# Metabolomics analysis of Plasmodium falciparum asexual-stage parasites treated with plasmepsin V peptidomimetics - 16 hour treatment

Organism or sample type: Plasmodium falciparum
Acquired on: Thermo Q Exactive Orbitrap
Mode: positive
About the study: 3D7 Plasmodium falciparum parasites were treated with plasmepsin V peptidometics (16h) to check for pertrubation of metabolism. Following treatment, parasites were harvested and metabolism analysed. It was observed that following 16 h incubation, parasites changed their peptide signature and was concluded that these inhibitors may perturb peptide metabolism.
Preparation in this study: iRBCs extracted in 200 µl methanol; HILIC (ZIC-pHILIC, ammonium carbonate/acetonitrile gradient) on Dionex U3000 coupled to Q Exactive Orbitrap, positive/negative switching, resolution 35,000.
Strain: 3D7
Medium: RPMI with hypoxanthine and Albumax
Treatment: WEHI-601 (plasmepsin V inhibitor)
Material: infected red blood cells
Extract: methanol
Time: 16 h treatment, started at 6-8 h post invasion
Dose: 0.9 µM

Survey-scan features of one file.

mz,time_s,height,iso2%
172.133,278,2.3e6,-
217.106,278,1.2e6,-
257.099,278,1.2e6,-
393.165,278,1.1e6,-
252.143,278,9.7e5,-
235.117,278,9.2e5,-
272.112,278,8.8e5,-
300.203,278,7.8e5,-
244.117,278,6.4e5,-
599.400,278,5.7e5,-
375.154,278,5.5e5,-
362.241,278,5.0e5,-
373.232,279,3.2e6,-
361.138,279,2.3e6,-
258.096,279,1.3e6,-
462.348,279,1.1e6,-
198.076,279,5.8e5,-
395.214,279,5.1e5,-
227.175,279,1.7e7,1
234.077,279,1.0e6,-
249.157,279,7.3e5,-
195.122,279,6.9e5,-
349.264,283,1.7e6,-
212.095,284,4.7e6,5
380.900,284,9.4e5,-
548.865,289,5.6e5,-
168.946,292,3.4e6,-
446.845,294,6.0e5,-
380.874,294,8.0e5,-
128.953,296,9.0e6,-
252.928,296,6.3e5,-
234.917,297,3.1e6,-
274.910,297,1.9e6,-
340.881,297,1.3e6,-
296.917,297,1.3e6,-
402.881,297,5.7e5,-
464.882,303,5.2e5,-
632.846,303,5.0e5,-
358.918,310,5.2e5,-
151.096,310,4.9e5,-
526.883,312,9.2e5,-
369.351,313,4.6e5,-
318.899,316,1.4e6,-
149.023,452,8.3e5,-
400.341,452,6.0e5,-
195.065,452,4.7e5,-
387.248,453,5.1e5,-
524.370,453,7.4e5,-
723.472,454,1.3e6,-
497.307,454,1.0e6,-
496.339,454,8.2e5,-
515.317,454,6.6e5,-
581.290,454,5.4e5,-
453.343,455,2.9e8,4
679.509,455,1.1e8,10
475.324,455,8.9e7,5
701.491,455,8.7e7,9
470.369,455,7.1e7,4
696.536,455,1.8e7,10
249.157,455,6.2e6,-
355.063,455,1.3e6,-
113.334,455,9.8e5,-
785.472,455,9.5e5,-
498.401,455,7.9e5,-
168.123,455,6.3e5,-
209.165,455,6.3e5,-
100.112,455,4.4e5,-
227.175,456,8.0e7,1
174.149,456,3.6e6,-
362.240,456,2.3e6,-
257.099,456,1.9e6,-
247.165,456,1.8e6,-
464.333,456,1.7e6,-
151.096,456,1.1e6,-
332.330,456,1.0e6,-
124.086,456,7.6e5,-
530.280,456,6.2e5,-
146.060,456,5.5e5,-
807.453,456,4.5e5,-
340.259,457,1.1e8,-
351.250,457,2.6e7,-
123.055,457,4.5e6,-
453.844,457,2.9e6,-
298.096,457,2.2e6,-
246.169,457,1.3e6,-
276.727,457,1.1e6,-
413.288,457,1.0e6,-
130.086,457,8.8e5,-
252.143,457,8.4e5,-
217.107,457,8.2e5,-
175.086,457,5.2e5,-
331.253,458,5.7e5,-
234.917,465,2.4e6,-
318.899,465,9.6e5,-
274.910,469,1.4e6,-
380.874,469,5.4e5,-
152.070,470,4.4e5,-
170.081,471,9.7e6,1
526.883,471,6.8e5,-
168.065,476,5.8e5,-
168.946,489,2.5e6,-
232.154,490,1.4e6,-
263.138,492,5.2e5,-
252.928,493,4.5e5,-
247.144,495,1.6e7,-
188.070,496,1.1e6,-
446.845,499,4.9e5,-
180.065,502,5.6e5,-
220.118,511,1.3e6,-
345.086,541,5.1e5,-
218.138,545,8.7e6,1
136.062,546,5.8e5,-
130.159,551,1.3e6,-
241.154,554,5.4e6,-
229.154,561,3.6e6,1
166.086,581,1.0e7,-
120.081,581,1.5e6,-
188.068,581,8.5e5,-
224.128,585,7.1e5,-
417.197,585,6.5e5,-
137.066,587,5.7e5,-
137.060,588,4.5e5,-
302.124,589,2.0e6,-
276.101,589,1.2e6,-
137.025,589,6.3e5,-
262.164,590,2.0e6,-
137.004,590,4.7e5,-
137.063,591,1.1e6,-
182.103,592,1.7e6,-
181.009,592,1.2e6,-
137.031,592,9.1e5,-
295.066,593,1.4e7,-
154.072,593,9.1e5,-
119.035,593,8.8e5,-
202.992,593,7.7e5,-
137.046,593,1.7e8,-
159.027,593,1.7e7,-
273.084,593,6.2e6,-
138.043,593,2.8e6,-
137.056,595,1.3e6,-
137.060,595,5.7e5,-
397.126,596,2.9e6,-
375.144,596,2.3e6,-
137.028,598,6.5e5,-
383.137,600,7.5e5,-
137.025,600,5.3e5,-
472.175,609,5.8e5,-
144.102,610,5.0e6,-
86.096,611,7.4e5,-
234.077,612,2.1e6,-
440.249,614,8.4e5,-
130.050,615,3.3e6,-
154.084,616,8.3e5,-
214.090,616,6.2e5,-
389.033,616,5.9e5,-
239.051,616,4.9e5,-
239.008,617,6.8e5,-
272.106,617,5.5e5,-
132.102,618,1.5e7,-
86.096,618,1.4e6,-
204.123,619,5.7e7,-
323.062,619,1.1e6,-
261.087,622,4.7e7,4
370.200,622,2.0e7,5
543.150,622,2.2e6,-
88.075,622,5.4e5,-
283.069,623,5.1e6,-
544.151,625,5.5e5,-
803.229,626,1.7e6,-
1063.310,626,1.1e6,-
521.168,627,3.7e6,16
499.688,627,7.0e5,-
285.166,627,5.6e5,-
239.105,628,6.3e8,4
781.247,628,3.3e6,-
99.092,628,1.6e6,-
477.092,628,8.0e5,-
88.075,628,6.9e5,-
292.133,628,5.5e5,-
1042.326,628,4.9e5,-
186.112,629,8.3e5,-
748.774,629,1.0e6,-
640.216,629,8.4e5,-
630.225,629,8.2e5,-
619.735,629,7.7e5,-
651.208,629,7.4e5,-
856.832,629,6.8e5,-
718.301,629,6.0e5,-
477.204,630,2.0e8,11
499.186,630,4.6e7,10
239.080,630,5.5e6,-
618.234,630,3.5e6,-
242.104,630,2.4e6,-
738.783,630,1.3e6,-
845.842,630,5.8e5,-
878.315,630,5.5e5,-
737.283,631,3.4e7,18
715.301,631,1.0e7,21
975.381,631,9.5e6,31
239.152,631,3.2e6,-
607.244,631,1.0e6,-
726.792,631,6.4e5,-
108.376,631,5.4e5,-
889.305,631,5.2e5,-
629.225,632,1.6e6,-
152.037,632,6.7e5,-
119.300,632,5.9e5,-
737.785,633,3.4e6,-
748.274,633,1.7e6,-
997.363,633,1.7e6,32
510.177,633,1.1e6,-
953.397,633,1.1e6,-
845.341,633,7.5e5,-
451.196,633,7.1e5,-
867.323,633,5.5e5,-
759.265,634,4.7e6,23
241.110,634,3.9e6,-
619.234,634,1.8e6,-
856.331,635,1.0e6,-
1019.343,635,8.4e5,-
759.766,635,7.8e5,-
770.255,635,7.6e5,-
239.085,637,5.1e6,-
239.130,637,3.5e6,-
284.163,637,2.7e6,-
783.245,637,6.2e5,-
356.184,637,6.0e5,-
118.089,637,5.7e5,-
741.282,637,4.5e5,-
450.193,638,3.0e6,-
248.149,638,1.2e6,-
1063.308,638,7.7e5,-
1041.325,638,5.8e5,-
342.169,638,5.7e5,-
803.229,639,1.5e6,-
239.053,639,9.3e5,-
662.198,639,4.4e5,-
371.203,639,2.3e6,-
239.072,639,2.1e6,-
472.175,639,6.0e5,-
162.076,641,7.4e5,-
372.196,641,5.2e5,-
234.077,644,2.2e6,-
118.086,645,8.7e7,1
235.165,645,4.8e5,-
154.084,646,1.5e6,-
351.250,647,9.2e5,-
118.095,647,7.3e5,-
132.102,648,2.6e7,1
86.096,649,2.6e6,-
128.953,651,1.1e6,-
150.058,671,1.7e7,5
188.128,671,5.8e6,-
104.053,671,5.1e5,-
133.032,672,2.0e6,4
205.097,678,2.6e6,-
188.070,678,8.3e5,-
186.112,678,5.1e5,-
187.108,684,3.5e6,-
206.101,684,5.5e5,-
217.118,692,2.1e6,2
234.917,693,5.5e5,-
198.124,696,5.4e6,1
224.113,700,5.9e5,-
186.076,704,6.7e5,-
160.097,706,7.2e5,-
244.079,707,3.2e6,-
189.123,707,8.0e5,-
204.086,712,2.7e6,-
130.086,714,3.7e6,-
176.128,720,9.7e5,-
203.139,723,3.2e6,-
213.098,723,2.4e6,-
222.097,723,1.3e6,-
140.068,723,6.9e5,-
118.086,725,9.6e6,-
172.133,730,5.4e6,1
160.097,733,4.8e5,-
278.116,734,6.7e5,-
116.070,739,6.2e7,-
327.158,739,6.8e5,-
194.117,739,6.8e5,-
138.052,741,5.1e5,-
229.154,745,1.5e6,-
274.092,746,5.6e5,-
217.107,747,4.6e5,-
262.128,753,4.4e6,2
344.090,753,1.6e6,-
160.133,758,5.5e6,-
255.100,758,3.6e6,4
162.112,762,4.8e7,1
146.117,762,1.0e7,-
322.106,762,5.6e5,-
204.063,765,2.3e6,-
226.045,765,5.4e5,-
182.081,766,1.3e7,-
165.054,766,1.2e6,-
144.102,768,7.4e5,-
136.075,768,6.2e5,-
220.037,770,9.0e5,-
163.060,771,5.2e5,-
406.131,786,1.3e6,-
327.129,786,6.2e5,-
314.084,789,5.4e5,-
422.105,790,1.2e6,9
384.149,790,9.1e5,-
274.092,790,7.3e5,-
166.053,792,8.0e5,6
203.052,796,8.1e5,-
219.026,800,1.6e6,-
198.097,800,9.2e5,-
180.086,800,7.1e5,-
272.134,800,4.4e5,-
230.113,803,9.7e5,-
293.063,806,1.2e6,7
250.050,808,1.5e6,9
320.090,809,5.5e5,-
348.069,810,4.4e6,3
358.046,810,4.6e5,17
198.123,813,8.5e5,-
686.096,813,7.1e5,4
666.120,814,7.2e5,-
702.070,816,9.2e5,13
664.115,817,1.1e7,-
542.068,818,2.6e6,-
123.055,818,5.8e5,-
524.057,818,5.4e5,6
428.034,818,4.8e5,-
212.095,819,2.4e7,-
332.561,819,1.3e7,-
214.090,819,1.1e6,-
149.023,819,8.0e5,-
214.118,820,5.1e5,-
221.042,822,1.4e7,7
205.068,824,5.8e6,2
165.076,825,4.3e6,-
387.146,825,1.9e6,-
191.102,825,1.8e6,-
129.054,825,8.6e5,-
228.144,825,6.0e5,-
183.086,826,1.7e7,-
200.113,826,5.2e6,-
147.065,828,1.9e6,-
258.109,830,1.4e7,2
230.113,832,4.6e5,-
237.063,833,5.1e5,-
473.119,835,1.1e6,4
344.065,837,1.0e6,-
223.081,840,4.8e5,-
715.062,843,6.2e5,-
711.068,843,6.1e5,109
132.066,845,3.3e7,-
279.047,846,5.5e5,-
86.060,846,5.5e5,-
145.049,847,7.5e5,-
276.727,847,6.7e5,-
251.123,847,6.6e5,-
90.055,848,2.8e6,-
133.069,848,1.8e6,-
203.052,848,8.9e5,-
383.115,848,5.5e5,-
310.084,849,1.3e6,-
132.054,849,5.8e5,-
198.097,850,2.8e7,1
180.086,850,4.7e6,-
163.060,850,5.2e5,-
384.002,851,6.6e5,-
346.046,852,2.1e6,12
132.093,852,1.9e6,-
132.115,852,9.1e5,-
341.763,852,5.2e5,-
421.958,852,4.9e5,-
308.090,853,3.2e7,-
221.024,853,1.2e6,-
226.128,853,5.1e5,-
132.076,854,3.3e8,-
90.055,854,3.9e6,-
133.074,855,3.6e6,-
132.068,855,4.6e6,-
263.146,855,3.1e6,-
132.087,855,2.8e6,-
132.085,856,2.2e6,-
132.093,856,1.9e6,-
114.066,856,4.9e5,-
132.058,857,2.4e6,-
132.097,857,1.3e6,-
184.042,857,5.4e5,-
132.060,858,1.2e6,-
343.164,858,4.8e5,-
132.054,858,4.7e5,-
453.844,858,4.5e5,-
120.065,859,3.7e6,-
252.107,859,1.3e6,-
315.142,859,9.2e5,-
132.118,860,6.3e5,-
331.253,861,5.3e5,-
129.066,862,2.7e6,-
184.073,863,1.4e8,1
156.077,863,1.6e7,-
367.139,863,5.6e5,-
